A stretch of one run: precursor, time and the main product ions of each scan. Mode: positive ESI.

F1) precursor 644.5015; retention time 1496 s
612.4855 [2] 611.4866 [8] 610.4883 [50] 610.2956 [1] 609.4849 [100] 593.5027 [2] 592.4786 [9] 591.4761 [20] 527.4015 [2] 513.3861 [2] 338.2400 [2] 337.2354 [11] 320.2289 [7] 319.2240 [37] 305.2500 [5] 301.2154 [6] 291.2247 [2] 288.2365 [1] 287.2876 [1] 287.2354 [1] 283.2045 [2] 273.2595 [5] 265.1996 [1] 217.1957 [1] 179.1399 [2] 177.1656 [2] 135.1161 [2] 133.0996 [1] 121.0995 [1] 101.0736 [2]

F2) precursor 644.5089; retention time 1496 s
612.4846 [2] 611.4929 [6] 610.4857 [48] 609.7095 [2] 609.4854 [100] 593.4789 [2] 592.4769 [11] 591.4749 [23] 527.4019 [1] 513.3875 [1] 338.2438 [4] 337.2359 [10] 321.2313 [1] 320.2282 [8] 319.2266 [40] 306.2484 [2] 305.2433 [4] 301.2146 [7] 291.2271 [1] 287.2401 [2] 283.2139 [1] 273.2580 [5] 217.1990 [1] 189.1674 [1] 163.1480 [1] 149.1312 [1] 135.1145 [1] 133.0968 [1] 109.1033 [1] 105.0716 [1] 95.0864 [1]

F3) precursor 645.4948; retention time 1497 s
612.4910 [1] 611.4935 [8] 610.4874 [40] 609.4841 [100] 594.5077 [1] 593.5225 [2] 593.4693 [2] 592.4701 [8] 591.6273 [2] 591.4753 [20] 513.4373 [1] 513.3762 [1] 338.2323 [2] 337.2390 [9] 320.2300 [8] 319.2246 [37] 306.2443 [2] 305.2480 [6] 302.2143 [2] 301.2113 [5] 291.2293 [2] 287.2327 [2] 283.2036 [1] 273.2574 [5] 215.2177 [1] 215.1792 [1] 177.1662 [1] 149.1268 [1] 135.1146 [1] 81.0678 [1]

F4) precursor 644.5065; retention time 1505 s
644.5081 [6] 611.5178 [10] 610.4821 [21] 609.4854 [53] 608.4928 [3] 481.5401 [3] 337.2403 [9] 321.2271 [4] 320.2318 [19] 319.2269 [100] 305.3170 [3] 305.2470 [9] 303.2292 [4] 301.2158 [17] 287.2200 [4] 273.2585 [4] 221.1478 [9] 194.1624 [4] 193.1599 [32] 169.1386 [4] 135.1167 [4] 133.1004 [9] 123.1135 [4] 101.0690 [3] 81.0734 [4]

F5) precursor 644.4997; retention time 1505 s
611.4970 [9] 610.4844 [27] 609.4861 [60] 592.4762 [3] 591.4636 [7] 367.2791 [3] 338.2351 [3] 337.2362 [8] 321.2321 [4] 320.2339 [19] 319.2240 [100] 318.1706 [3] 305.2481 [4] 302.2145 [3] 301.2203 [9] 287.2446 [3] 262.2477 [3] 221.1571 [7] 203.1383 [3] 193.1551 [25] 142.9964 [3] 133.0967 [19] 109.1028 [3]

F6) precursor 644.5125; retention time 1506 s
611.5425 [8] 611.4809 [6] 610.4934 [20] 609.8762 [3] 609.7136 [3] 609.4926 [60] 591.4807 [4] 337.3039 [3] 337.2333 [4] 321.2259 [3] 320.2314 [20] 319.2253 [100] 305.2515 [4] 303.2325 [3] 301.2181 [12] 283.1992 [3] 222.1533 [2] 221.1577 [8] 194.1638 [4] 193.1610 [27] 169.1208 [3] 149.0917 [3] 133.0986 [14]

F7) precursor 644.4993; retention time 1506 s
611.5911 [3] 611.4794 [5] 610.4801 [23] 609.4876 [62] 607.5722 [3] 592.5101 [3] 338.2530 [3] 337.2315 [8] 320.2777 [9] 320.2298 [18] 319.3336 [6] 319.2253 [100] 317.2510 [4] 305.2452 [4] 301.2195 [7] 291.2305 [5] 287.2367 [4] 273.2510 [7] 221.1556 [7] 194.1943 [3] 193.1607 [16] 169.1172 [3] 149.1375 [3] 135.1190 [4] 134.1029 [3] 133.0973 [18]

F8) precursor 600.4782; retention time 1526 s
585.4805 [5] 584.4765 [8] 583.4841 [11] 567.4545 [6] 566.4646 [24] 565.4588 [26] 548.4572 [11] 547.4580 [10] 468.4005 [5] 322.2612 [5] 306.2445 [21] 305.2466 [100] 288.2384 [9] 287.2365 [12] 261.2217 [15] 247.2103 [23] 244.2165 [6] 235.1732 [11] 229.1957 [10] 217.2063 [6] 203.1854 [5] 191.1747 [6] 189.1572 [6] 187.1467 [7] 163.1545 [9] 159.1187 [5] 150.1060 [5] 149.1287 [8] 137.1059 [5] 135.0777 [5] 95.0833 [11] 93.0613 [5]

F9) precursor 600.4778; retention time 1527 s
584.5280 [5] 584.4498 [7] 583.5471 [5] 583.4730 [18] 567.4630 [4] 566.4732 [13] 565.4652 [34] 548.5104 [7] 548.4551 [5] 547.4591 [10] 323.2538 [12] 306.2504 [40] 305.2469 [100] 288.2399 [10] 287.2343 [17] 279.2351 [6] 269.2271 [9] 261.2218 [19] 248.2099 [11] 247.2075 [21] 243.1962 [6] 235.1687 [7] 231.7415 [5] 229.1968 [7] 227.1884 [6] 219.2067 [4] 203.1770 [5] 203.1385 [6] 187.1479 [9] 163.1441 [5] 149.1310 [5] 137.0963 [5] 135.1180 [5] 133.1010 [12] 89.0364 [4]

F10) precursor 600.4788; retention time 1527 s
583.4717 [10] 566.4744 [17] 565.4587 [28] 548.4517 [5] 547.4421 [10] 533.4535 [4] 324.2490 [4] 323.2545 [7] 306.2538 [21] 305.2462 [100] 288.2378 [6] 287.2298 [23] 269.2198 [4] 261.2223 [19] 260.2284 [5] 259.2736 [4] 248.2056 [7] 247.2028 [27] 243.2206 [4] 235.1654 [9] 229.1952 [9] 227.1796 [5] 219.1775 [4] 187.1573 [4] 179.1351 [4] 177.1850 [4] 173.1311 [7] 163.1485 [9] 159.1213 [5] 150.1015 [4] 143.0888 [5] 137.1006 [5] 133.0990 [4] 125.0918 [4] 83.0879 [4] 81.0698 [4]

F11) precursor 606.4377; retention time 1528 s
606.4455 [100] 69.0414 [13]

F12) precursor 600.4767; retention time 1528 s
584.4738 [4] 583.4628 [13] 566.4706 [13] 565.4609 [31] 307.2460 [7] 306.2512 [19] 305.2464 [100] 288.2584 [4] 287.2388 [21] 271.2390 [3] 269.2246 [10] 262.2215 [6] 261.2206 [22] 261.1833 [3] 260.2460 [5] 247.2049 [22] 235.1726 [9] 233.2180 [5] 232.1753 [3] 230.1966 [3] 229.1991 [8] 228.1775 [4] 227.1797 [6] 219.2053 [4] 217.1660 [3] 193.1581 [3] 191.1405 [5] 173.1301 [4] 164.1520 [4] 163.1487 [3] 159.1416 [4] 149.1507 [4] 137.0953 [6] 127.1103 [4] 123.1240 [5] 121.0964 [5]

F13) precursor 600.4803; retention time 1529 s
584.4774 [4] 583.6276 [4] 583.4728 [11] 567.4964 [9] 566.5060 [13] 566.4563 [17] 565.5861 [9] 565.4540 [40] 547.5187 [5] 307.2872 [4] 306.2502 [20] 305.2456 [100] 287.2376 [29] 261.2202 [22] 249.1931 [5] 248.2150 [7] 247.2049 [37] 243.2034 [6] 235.1634 [8] 229.1943 [11] 213.1914 [5] 187.1427 [5] 149.1300 [4] 147.1195 [4] 137.1342 [6] 137.0885 [4] 135.1359 [6] 133.1048 [6] 119.0803 [4] 95.0833 [4] 83.0845 [10]

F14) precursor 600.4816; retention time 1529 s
583.4698 [5] 567.4734 [10] 566.4580 [12] 565.4581 [40] 547.5156 [6] 547.4442 [5] 323.2617 [8] 306.2506 [20] 305.2471 [100] 289.2475 [6] 288.2339 [5] 287.2403 [14] 269.2196 [13] 262.2346 [4] 261.2219 [18] 259.2449 [4] 248.2144 [7] 247.2066 [18] 243.1986 [4] 235.1640 [9] 233.1536 [4] 231.1629 [4] 229.1914 [13] 217.1699 [7] 213.1658 [5] 179.1368 [4] 176.1679 [4] 175.1559 [6] 173.1445 [6] 163.1426 [4] 159.1275 [5] 145.1035 [4] 133.1029 [6] 109.1009 [6] 95.0843 [7] 83.0831 [4]

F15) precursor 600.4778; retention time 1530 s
584.4757 [8] 583.4660 [9] 567.4705 [5] 566.4639 [11] 565.5750 [5] 565.4553 [41] 554.3347 [5] 547.4459 [6] 350.1387 [5] 323.3573 [5] 323.2530 [5] 307.2574 [7] 306.2484 [24] 305.2480 [100] 289.2491 [5] 288.2334 [8] 287.2355 [18] 269.2118 [5] 262.2226 [6] 261.2194 [10] 247.2067 [26] 243.2146 [5] 236.1737 [5] 235.1744 [5] 229.1925 [8] 219.1995 [6] 171.1845 [5] 151.1460 [7] 149.0990 [5] 147.1289 [5] 137.1028 [4] 133.1001 [6] 127.1121 [11] 125.0932 [5] 119.0852 [7] 109.0986 [5]

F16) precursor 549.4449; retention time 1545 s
527.9438 [50] 494.3984 [52] 479.3963 [58] 467.3751 [51] 451.3276 [60] 442.3695 [62] 440.4208 [46] 427.3409 [56] 409.3715 [46] 271.2483 [77] 269.2175 [59] 203.1831 [49] 201.1635 [77] 193.1423 [50] 185.1421 [65] 173.1290 [51] 163.1439 [100] 161.1450 [75] 159.1158 [74] 135.1155 [59] 133.1017 [56] 131.1096 [52] 109.1031 [58] 105.0696 [58] 95.0869 [85] 93.0674 [61] 69.0738 [88]

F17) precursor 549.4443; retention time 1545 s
479.3834 [39] 453.3551 [39] 305.2353 [35] 279.2454 [53] 272.2618 [35] 270.2448 [33] 269.2148 [46] 229.1812 [45] 213.1603 [46] 173.1909 [36] 173.1337 [50] 145.1001 [45] 135.1163 [49] 123.1174 [83] 109.1020 [100] 107.0999 [55] 95.0858 [39] 83.0851 [39] 81.0717 [68] 79.0593 [36]

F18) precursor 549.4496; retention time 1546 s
479.3736 [47] 465.3595 [45] 461.3698 [34] 453.4055 [39] 391.2910 [34] 289.2198 [33] 286.2690 [39] 271.2413 [47] 269.2268 [45] 261.2202 [35] 189.1640 [51] 175.1421 [41] 173.1377 [40] 163.1444 [47] 135.1162 [53] 123.1227 [48] 121.0973 [43] 119.0846 [38] 109.1007 [93] 107.0866 [74] 97.0997 [49] 95.0851 [100] 83.0842 [64] 81.0695 [43] 67.0533 [38]

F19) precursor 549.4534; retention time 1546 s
454.4638 [28] 370.2921 [29] 316.3731 [37] 278.1996 [27] 273.2606 [44] 233.2324 [27] 229.1948 [73] 227.1760 [36] 215.1880 [26] 213.1693 [30] 203.1747 [28] 201.1659 [59] 185.1521 [26] 177.1673 [63] 175.1517 [90] 173.1311 [33] 151.1467 [33] 149.1332 [26] 147.1093 [28] 139.1418 [29] 137.1348 [27] 135.1183 [28] 133.0989 [64] 123.1145 [27] 109.0984 [100] 97.0980 [43] 95.0836 [52] 81.0677 [72] 69.0676 [51]

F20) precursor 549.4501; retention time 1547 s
479.3877 [51] 365.3439 [36] 338.2875 [35] 309.2650 [34] 281.2360 [31] 277.2206 [57] 273.2599 [51] 272.2426 [31] 271.2865 [27] 271.2461 [40] 269.2255 [32] 229.1818 [26] 213.1625 [45] 189.1582 [35] 177.1575 [58] 173.1324 [36] 163.1447 [55] 161.1376 [34] 160.1143 [35] 159.1124 [32] 157.1035 [35] 147.1119 [78] 135.1200 [77] 133.0991 [100] 131.0847 [72] 123.1178 [78] 121.1001 [28] 109.1045 [54] 95.0895 [85] 93.0698 [30] 83.1153 [26] 83.0863 [26] 81.0706 [48]

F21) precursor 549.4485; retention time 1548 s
521.4277 [38] 493.4497 [31] 465.3639 [41] 442.4203 [32] 439.3663 [32] 429.3803 [38] 369.2798 [34] 326.2358 [37] 271.2437 [35] 241.2707 [32] 240.1622 [31] 213.1623 [36] 211.1448 [50] 199.1429 [35] 187.1511 [59] 177.1658 [88] 175.1468 [45] 151.1403 [39] 149.1303 [61] 134.0978 [45] 133.0978 [66] 131.0770 [43] 123.1145 [84] 119.0805 [37] 109.1035 [94] 95.0840 [61] 93.0727 [37] 83.0899 [38] 81.0671 [100] 69.0703 [34]

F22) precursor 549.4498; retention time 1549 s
481.3831 [27] 465.3612 [28] 425.3835 [31] 379.3512 [31] 369.2897 [28] 353.2856 [38] 273.2607 [57] 271.2482 [67] 257.2042 [37] 235.2299 [27] 204.1778 [32] 198.1375 [29] 185.1296 [29] 176.1645 [26] 175.1384 [30] 173.1439 [75] 163.1469 [57] 159.1182 [35] 149.1283 [30] 149.0970 [36] 137.1306 [100] 135.1109 [75] 133.1013 [78] 123.1164 [42] 119.0827 [58] 109.1019 [70] 97.0990 [35] 95.0834 [76] 93.0691 [43] 83.0837 [85] 81.0710 [44] 69.0674 [32]

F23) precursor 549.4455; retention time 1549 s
455.4100 [30] 454.4028 [28] 439.3398 [35] 367.3612 [33] 347.2745 [29] 295.2612 [30] 273.2568 [33] 271.2966 [51] 271.2542 [64] 269.2307 [31] 233.2223 [29] 217.2023 [31] 216.1955 [30] 189.1661 [48] 187.1452 [53] 177.1567 [28] 175.1519 [67] 173.1362 [46] 171.1115 [32] 163.1485 [35] 159.1174 [63] 149.1314 [45] 147.1116 [72] 145.1008 [31] 135.1152 [31] 133.1031 [86] 131.0876 [38] 121.1023 [29] 119.0835 [42] 109.1014 [97] 107.0863 [38] 95.0831 [87] 93.0728 [30] 83.0842 [100] 81.0695 [84] 79.0685 [30]

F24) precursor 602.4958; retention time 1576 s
586.4774 [7] 585.5679 [11] 585.4825 [18] 569.4799 [7] 568.5148 [12] 567.4706 [37] 549.4454 [6] 323.2456 [14] 306.2531 [23] 305.2465 [100] 287.2328 [26] 247.2144 [8] 245.2038 [7] 235.2031 [8] 185.1340 [6] 135.1197 [9] 110.1058 [5] 105.0724 [6]

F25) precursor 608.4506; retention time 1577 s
119.0892 [100]

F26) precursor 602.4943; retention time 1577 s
586.4904 [14] 585.4797 [36] 569.5381 [7] 568.4720 [19] 567.5703 [16] 567.4706 [39] 323.2626 [8] 319.2736 [6] 306.2524 [24] 305.2481 [100] 288.3429 [5] 287.3250 [8] 287.2412 [16] 259.2482 [8] 247.1988 [22] 245.2387 [8] 236.1680 [6] 235.1694 [9] 229.1933 [7] 152.1169 [5] 147.1193 [6] 95.0831 [7]

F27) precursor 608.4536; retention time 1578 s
573.5488 [100] 271.2491 [98]

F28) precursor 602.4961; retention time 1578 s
602.5007 [5] 587.5170 [6] 587.4644 [6] 586.6875 [5] 586.4716 [7] 585.5330 [13] 585.4849 [27] 569.4802 [6] 568.5321 [10] 568.4745 [15] 567.4752 [38] 323.2607 [10] 306.2549 [14] 305.2460 [100] 287.2534 [9] 277.2081 [10] 269.2283 [9] 264.2418 [5] 263.2326 [18] 247.2092 [23] 245.2245 [8] 235.1657 [5] 229.1837 [5] 219.2048 [5] 173.1393 [5] 149.1363 [5] 133.0979 [4] 111.0901 [6] 109.0999 [11] 97.0979 [5] 95.0853 [5]

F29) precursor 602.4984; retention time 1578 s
586.4932 [8] 585.5630 [10] 585.4958 [20] 569.4811 [6] 568.4746 [15] 567.4869 [39] 522.9997 [5] 460.3182 [5] 323.2587 [7] 307.2455 [4] 306.2501 [21] 305.2464 [100] 287.2343 [12] 269.2281 [6] 263.2311 [8] 259.2484 [4] 248.2047 [5] 247.2047 [18] 235.1639 [8] 229.1921 [6] 191.1452 [5] 184.0076 [6] 179.1766 [5] 161.0426 [5] 128.1315 [5] 107.1160 [6] 105.0672 [6] 97.0973 [5] 95.0917 [6] 85.1065 [6] 69.0672 [5]

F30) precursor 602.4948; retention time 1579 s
586.4986 [8] 585.5695 [6] 585.4734 [13] 569.4824 [6] 568.4945 [23] 567.4773 [39] 323.2569 [9] 306.2429 [30] 305.2469 [100] 287.2367 [16] 263.2401 [6] 248.2202 [7] 247.1987 [22] 246.1969 [5] 245.2303 [5] 235.1708 [4] 229.1912 [10] 217.1648 [5] 193.1698 [6] 177.1683 [5] 159.1159 [7] 127.1130 [6]

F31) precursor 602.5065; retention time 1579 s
587.4918 [6] 586.4805 [9] 585.5938 [5] 585.4863 [21] 569.5066 [6] 568.4803 [17] 567.4728 [25] 323.3098 [8] 323.2517 [10] 306.2563 [11] 305.2458 [100] 287.2384 [12] 273.2596 [6] 269.2257 [9] 263.2507 [7] 248.1874 [10] 247.2140 [6] 235.1703 [9] 193.1595 [6] 123.1188 [6] 109.0989 [5]

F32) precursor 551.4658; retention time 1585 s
402.4110 [56] 398.3908 [57] 355.0507 [53] 271.2423 [92] 269.2368 [62] 189.1601 [61] 163.1437 [77] 157.1152 [52] 149.1328 [62] 137.1341 [60] 133.1093 [69] 119.0903 [100] 105.0697 [57] 93.0713 [66] 81.0763 [66] 69.0676 [77]

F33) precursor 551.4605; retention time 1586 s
481.4065 [45] 426.3927 [55] 401.4145 [49] 244.2159 [48] 229.1910 [65] 201.1580 [73] 191.1835 [57] 163.1480 [61] 159.1133 [77] 135.1187 [100] 121.1041 [63] 83.0836 [94] 81.0685 [55]

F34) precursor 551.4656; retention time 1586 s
425.3461 [51] 358.3077 [49] 271.2297 [82] 243.2069 [70] 189.1639 [65] 133.1019 [100] 107.0870 [46] 83.0833 [94]

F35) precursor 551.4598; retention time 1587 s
427.3199 [56] 353.3236 [58] 341.1019 [56] 271.2393 [84] 270.2840 [60] 245.2215 [56] 241.1845 [60] 231.1958 [62] 177.1568 [59] 176.1770 [54] 133.1018 [100] 109.1090 [51] 107.0780 [54] 83.0836 [69] 81.0673 [67] 69.0689 [51]

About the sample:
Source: Eremophila perglandulosa
MS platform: micrOTOF-Q II
Phylogenetic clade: h
Setting: eremean
Material: leaf extract
Title: Plant tribe Myoporeae: 291 species and subspecies
